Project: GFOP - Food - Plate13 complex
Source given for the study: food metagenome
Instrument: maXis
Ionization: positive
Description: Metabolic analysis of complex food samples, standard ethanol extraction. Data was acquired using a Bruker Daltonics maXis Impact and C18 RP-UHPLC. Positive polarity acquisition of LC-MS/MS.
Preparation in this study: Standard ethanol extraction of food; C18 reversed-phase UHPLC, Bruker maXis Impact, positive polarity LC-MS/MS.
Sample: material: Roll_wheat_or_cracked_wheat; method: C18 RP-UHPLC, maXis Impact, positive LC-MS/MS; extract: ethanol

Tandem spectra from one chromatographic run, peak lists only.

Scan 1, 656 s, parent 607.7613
mz,intensity
203.055,49
282.310,46
313.197,66
380.250,61
380.745,45
389.253,41
409.274,65
409.775,47
447.298,74
448.295,41
467.307,57
505.340,100
563.376,85
605.421,48

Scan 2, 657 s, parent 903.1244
mz,intensity
117.090,3
175.133,2
186.124,3
389.254,2
447.295,3
505.334,3
563.375,2
564.383,2
621.423,3
679.455,2
737.504,2
795.540,3
901.622,2
903.123,100

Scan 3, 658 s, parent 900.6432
mz,intensity
117.090,76
157.105,56
157.124,68
186.125,82
233.175,48
313.195,49
389.251,86
447.289,76
505.335,72
563.371,86
621.422,100
679.461,95
737.501,83
795.544,85

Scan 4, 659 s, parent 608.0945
mz,intensity
117.092,39
203.053,32
313.200,26
380.247,48
389.252,100
409.269,60
438.287,54
438.793,50
447.295,70
496.336,41
505.332,52
506.338,28
525.346,28
563.386,44

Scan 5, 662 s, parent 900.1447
mz,intensity
117.091,57
157.106,31
175.133,55
186.128,46
313.197,30
389.251,92
447.291,91
505.332,75
563.373,83
621.416,84
679.456,100
737.497,90
796.550,54
853.582,48

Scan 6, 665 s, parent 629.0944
mz,intensity
190.903,6
342.217,3
438.282,4
447.285,3
505.334,4
563.378,3
629.091,100

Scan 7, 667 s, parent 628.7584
mz,intensity
190.908,2
291.212,2
380.251,3
389.247,5
438.290,2
447.294,3
467.309,3
497.345,2
505.334,4
506.337,2
563.381,2
621.413,2
625.387,3
628.760,100

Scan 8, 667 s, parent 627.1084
mz,intensity
380.251,21
389.249,20
409.267,27
409.764,16
438.289,32
438.788,18
447.293,16
496.329,14
542.008,15
563.377,20
621.417,28
624.032,100
625.035,19
625.403,14

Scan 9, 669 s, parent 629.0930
mz,intensity
186.127,1
342.220,1
380.252,1
389.256,3
409.265,2
438.289,2
447.294,2
448.295,1
467.307,2
496.328,2
505.327,2
563.380,3
621.419,3
629.093,100

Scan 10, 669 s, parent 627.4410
mz,intensity
117.091,41
313.199,39
389.253,74
409.272,63
409.768,38
438.288,42
447.291,71
467.308,52
496.830,32
505.332,71
525.355,31
563.375,49
621.413,77
624.031,100

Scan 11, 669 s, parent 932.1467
mz,intensity
157.102,2
175.132,2
186.124,4
233.174,3
505.335,3
563.385,2
621.418,4
679.462,3
737.500,3
738.505,2
795.539,2
853.583,2
930.642,2
932.143,100

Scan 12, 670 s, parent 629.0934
mz,intensity
351.225,2
371.242,1
380.246,2
389.253,2
409.268,2
438.288,2
438.791,1
447.289,3
467.315,2
496.332,2
505.336,3
563.375,2
621.417,3
629.093,100

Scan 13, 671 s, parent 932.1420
mz,intensity
117.093,1
157.123,2
186.126,2
389.249,2
447.297,2
505.337,2
563.380,2
621.417,2
679.459,3
737.500,3
795.537,2
853.590,2
930.623,2
932.142,100

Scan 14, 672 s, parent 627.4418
mz,intensity
117.092,36
313.203,32
331.209,36
380.247,68
389.253,70
409.267,52
438.287,65
438.790,35
447.293,100
467.305,51
496.331,42
505.334,69
563.373,62
621.416,79

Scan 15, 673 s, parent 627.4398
mz,intensity
117.092,43
175.135,33
331.211,35
351.225,56
380.247,47
389.253,69
409.270,77
438.287,62
447.293,100
467.309,88
505.337,94
563.374,66
621.420,69
624.036,41

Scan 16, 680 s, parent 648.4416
mz,intensity
117.092,2
186.128,2
380.250,2
389.250,2
409.261,2
409.768,2
447.291,2
467.307,5
467.812,2
505.329,2
525.362,2
621.415,3
629.094,2
648.439,100

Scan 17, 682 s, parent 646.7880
mz,intensity
117.091,47
313.200,49
371.237,34
380.245,68
389.252,58
409.266,38
438.290,59
438.791,65
447.292,48
467.305,100
505.333,51
525.349,48
563.376,58
621.414,67

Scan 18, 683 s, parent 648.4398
mz,intensity
175.135,2
351.222,1
380.248,3
389.252,3
409.268,2
438.288,3
447.293,4
467.310,2
467.807,2
496.331,3
505.339,2
563.376,2
621.418,2
648.440,100

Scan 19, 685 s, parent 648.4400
mz,intensity
117.092,1
313.199,1
351.225,1
380.247,2
389.253,2
409.267,2
438.289,2
447.295,2
467.311,3
496.330,2
505.331,3
563.379,2
621.415,2
648.441,100

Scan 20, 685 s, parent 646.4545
mz,intensity
175.135,38
351.226,35
380.246,100
389.251,61
409.268,73
409.768,54
438.286,80
438.791,47
447.293,100
467.313,66
505.335,77
506.337,38
563.376,65
621.420,89

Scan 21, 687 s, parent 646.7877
mz,intensity
331.207,47
380.249,84
389.251,66
409.267,92
409.768,49
438.287,83
438.793,64
447.294,100
467.309,57
496.333,50
505.332,82
525.351,62
563.378,79
621.421,75

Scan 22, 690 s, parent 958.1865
mz,intensity
157.104,85
175.133,90
186.125,90
215.146,62
447.294,85
533.332,60
563.376,74
621.418,66
679.464,81
737.499,100
795.547,96
853.586,64
911.627,66
958.180,61

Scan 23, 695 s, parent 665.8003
mz,intensity
351.224,59
371.239,48
380.246,74
381.250,42
389.251,54
409.266,100
438.293,90
438.787,43
447.289,61
467.313,46
496.342,65
621.423,91
648.103,51
648.441,53

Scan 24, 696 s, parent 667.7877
mz,intensity
186.125,2
322.212,2
380.240,3
389.251,2
409.270,4
438.291,2
438.796,2
447.293,3
467.312,2
496.329,2
525.347,2
563.378,3
621.417,2
667.788,100

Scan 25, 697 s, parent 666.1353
mz,intensity
117.093,54
313.202,52
351.228,75
380.248,68
389.247,41
409.263,61
438.289,100
447.299,62
467.313,61
496.330,48
505.334,53
554.374,68
561.363,46
564.380,41

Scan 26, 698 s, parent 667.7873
mz,intensity
186.123,1
313.201,1
351.223,2
380.245,2
409.268,3
438.290,3
438.790,2
447.290,3
467.312,2
496.330,3
505.327,2
554.381,1
621.413,3
667.787,100

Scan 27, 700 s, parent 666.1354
mz,intensity
117.091,43
175.135,46
351.226,46
380.249,48
389.249,61
409.267,80
438.286,100
438.790,58
447.295,97
467.312,75
505.335,87
525.352,40
563.377,62
621.419,79

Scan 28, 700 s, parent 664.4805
mz,intensity
331.213,42
380.248,45
389.253,100
409.267,56
438.290,86
438.792,49
447.294,82
467.312,52
467.812,57
496.333,45
505.331,69
525.351,38
563.378,71
621.417,67

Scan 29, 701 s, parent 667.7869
mz,intensity
380.246,2
389.251,2
409.267,3
438.286,2
438.791,2
447.292,3
467.308,3
467.807,1
496.329,2
505.334,2
525.349,2
563.377,2
621.416,2
667.787,100

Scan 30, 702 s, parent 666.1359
mz,intensity
117.091,42
371.240,46
380.244,88
389.250,62
409.269,57
438.286,100
438.792,38
447.292,90
467.310,52
467.812,43
496.330,52
505.336,76
563.375,60
621.420,91

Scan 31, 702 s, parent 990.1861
mz,intensity
117.090,3
175.133,3
215.143,3
447.288,2
505.330,2
563.375,4
621.425,4
622.426,2
679.448,2
737.494,3
796.558,3
969.647,2
988.654,25
990.184,100

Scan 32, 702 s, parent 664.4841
mz,intensity
371.239,40
380.247,39
389.253,90
409.267,100
438.287,94
438.786,47
447.295,78
467.309,98
467.809,47
496.333,67
505.339,73
525.348,56
563.374,71
621.421,69

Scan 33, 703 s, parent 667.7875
mz,intensity
313.201,1
380.248,2
389.253,2
409.269,2
409.770,1
438.287,3
447.293,3
467.307,2
496.327,2
505.337,2
554.372,1
563.374,2
621.417,2
667.787,100

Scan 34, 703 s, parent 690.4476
mz,intensity
666.770,8
667.454,83
667.788,100
668.124,58
668.460,34
668.788,11
669.131,6
687.468,6
688.861,5

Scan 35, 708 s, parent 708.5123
mz,intensity
439.208,13
495.267,55
496.271,19
551.328,100
552.335,37
607.391,96
608.398,39
609.397,10
663.453,99
664.456,44
665.463,12
667.457,13
667.785,10
686.802,6

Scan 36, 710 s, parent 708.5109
mz,intensity
439.204,10
495.267,54
496.268,23
551.328,87
552.331,35
553.335,6
607.391,100
608.392,38
609.398,10
663.452,92
664.456,44
665.459,9
667.448,5
705.464,4

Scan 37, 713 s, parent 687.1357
mz,intensity
186.124,2
380.244,3
409.268,2
438.288,3
447.300,2
467.308,3
505.332,2
563.379,3
621.423,2
667.464,2
668.120,2
671.112,3
685.436,46
687.133,100

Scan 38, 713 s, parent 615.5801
mz,intensity
176.068,2
615.579,100

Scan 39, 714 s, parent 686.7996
mz,intensity
186.123,3
371.240,2
380.247,2
380.744,2
409.268,2
409.767,2
438.286,4
447.295,3
467.308,2
505.334,2
563.376,2
621.422,2
679.456,3
686.799,100

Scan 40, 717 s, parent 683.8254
mz,intensity
351.227,46
380.248,62
389.250,89
409.269,100
409.769,64
438.283,70
447.291,99
467.313,68
467.812,56
496.329,76
505.336,66
563.376,77
621.418,81
679.459,79

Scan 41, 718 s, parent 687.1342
mz,intensity
380.246,3
389.250,2
409.269,2
409.771,2
438.289,3
438.789,2
447.294,2
467.308,2
496.327,2
505.336,2
621.418,2
679.457,2
685.436,4
687.135,100

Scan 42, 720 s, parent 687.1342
mz,intensity
380.248,1
409.265,2
438.290,3
438.793,1
447.293,2
467.311,2
496.330,2
505.337,2
525.351,2
563.380,1
621.418,2
679.455,3
685.434,3
687.134,100

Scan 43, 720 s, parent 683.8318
mz,intensity
380.247,74
389.251,54
409.270,75
438.288,75
438.787,37
447.293,74
467.306,100
467.808,49
496.327,63
505.335,47
525.355,39
563.378,50
621.420,73
679.456,62

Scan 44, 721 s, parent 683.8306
mz,intensity
380.245,84
389.251,47
409.268,64
438.289,100
447.293,67
467.310,81
467.808,51
496.329,45
505.336,50
525.351,58
525.853,48
563.374,48
621.418,51
679.460,76

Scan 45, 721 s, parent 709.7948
mz,intensity
551.324,6
607.407,4
663.458,4
664.444,4
686.802,75
687.135,100
687.471,75
687.801,42
688.139,17
688.808,4
706.139,6
706.469,4
706.813,6

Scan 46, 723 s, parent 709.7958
mz,intensity
495.262,3
551.332,4
641.506,3
663.463,3
686.800,72
687.135,100
687.209,3
687.469,60
687.803,28
688.135,10
706.139,9
706.478,11
706.807,4
707.486,5

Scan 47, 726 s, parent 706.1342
mz,intensity
389.246,4
438.283,5
663.465,6
686.799,83
687.136,84
687.471,62
687.800,21
688.123,5
688.475,5
690.121,4
690.800,5
706.140,100

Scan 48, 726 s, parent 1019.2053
mz,intensity
117.092,3
215.144,3
621.413,4
1019.204,100

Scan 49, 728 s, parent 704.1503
mz,intensity
409.264,30
423.273,29
438.282,27
467.308,29
475.290,32
649.413,34
679.465,29
686.797,88
687.134,100
690.450,29
690.797,39

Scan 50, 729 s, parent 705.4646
mz,intensity
409.265,8
438.784,8
452.278,6
481.826,6
496.334,7
505.330,7
533.331,7
679.457,8
686.802,20
687.135,29
687.469,20
687.796,10
690.469,6
705.463,100

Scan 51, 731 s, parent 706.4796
mz,intensity
380.244,3
389.250,3
438.290,3
467.310,4
496.334,4
510.326,3
525.359,3
563.381,2
679.467,3
686.804,4
687.135,7
687.468,4
690.799,2
706.481,100

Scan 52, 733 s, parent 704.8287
mz,intensity
409.267,56
438.289,58
447.291,59
467.303,47
496.331,100
505.338,40
525.348,41
525.857,42
554.874,35
563.376,48
621.420,51
679.467,40
686.793,55
690.123,34

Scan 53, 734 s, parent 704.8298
mz,intensity
117.092,46
389.255,54
409.268,82
409.768,47
438.289,100
447.293,68
467.307,100
467.811,50
496.326,51
496.836,45
505.338,77
563.379,62
621.419,62
679.453,48

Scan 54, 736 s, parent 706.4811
mz,intensity
186.124,2
380.247,2
389.248,2
409.263,2
409.764,2
438.287,4
447.295,2
467.311,3
496.330,2
505.335,2
525.349,2
563.373,2
679.461,2
706.482,100

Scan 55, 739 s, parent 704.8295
mz,intensity
380.247,87
389.252,63
409.267,100
438.288,77
438.790,43
447.292,87
467.310,98
467.813,47
496.332,53
496.835,44
505.338,67
563.375,40
621.417,46
679.464,56

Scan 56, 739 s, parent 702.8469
mz,intensity
351.225,58
380.246,78
389.252,71
409.267,100
409.768,71
438.288,90
438.790,72
447.292,68
467.309,93
467.811,62
496.331,55
505.335,51
525.350,54
679.459,70

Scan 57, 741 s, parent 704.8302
mz,intensity
117.093,50
380.250,49
389.251,59
409.266,69
438.287,100
447.292,88
467.309,99
467.810,75
496.328,71
496.830,47
505.333,57
563.376,58
621.416,65
679.454,62

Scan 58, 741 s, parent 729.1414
mz,intensity
158.969,6
685.436,13
686.430,10
706.148,82
706.483,100
706.815,82
707.150,35
707.487,17
707.813,5
725.480,8
725.821,11
726.148,5
726.500,4
727.466,5

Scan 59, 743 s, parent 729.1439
mz,intensity
685.438,15
686.436,5
706.071,4
706.148,71
706.367,4
706.481,100
706.813,81
707.151,20
707.500,9
725.487,11
725.820,14
726.155,5
726.491,7
727.460,11

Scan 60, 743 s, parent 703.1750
mz,intensity
380.244,59
409.267,100
409.767,58
438.289,95
438.789,67
447.292,73
467.308,91
467.808,59
496.331,82
505.337,55
525.352,54
563.375,49
621.417,51
679.461,62
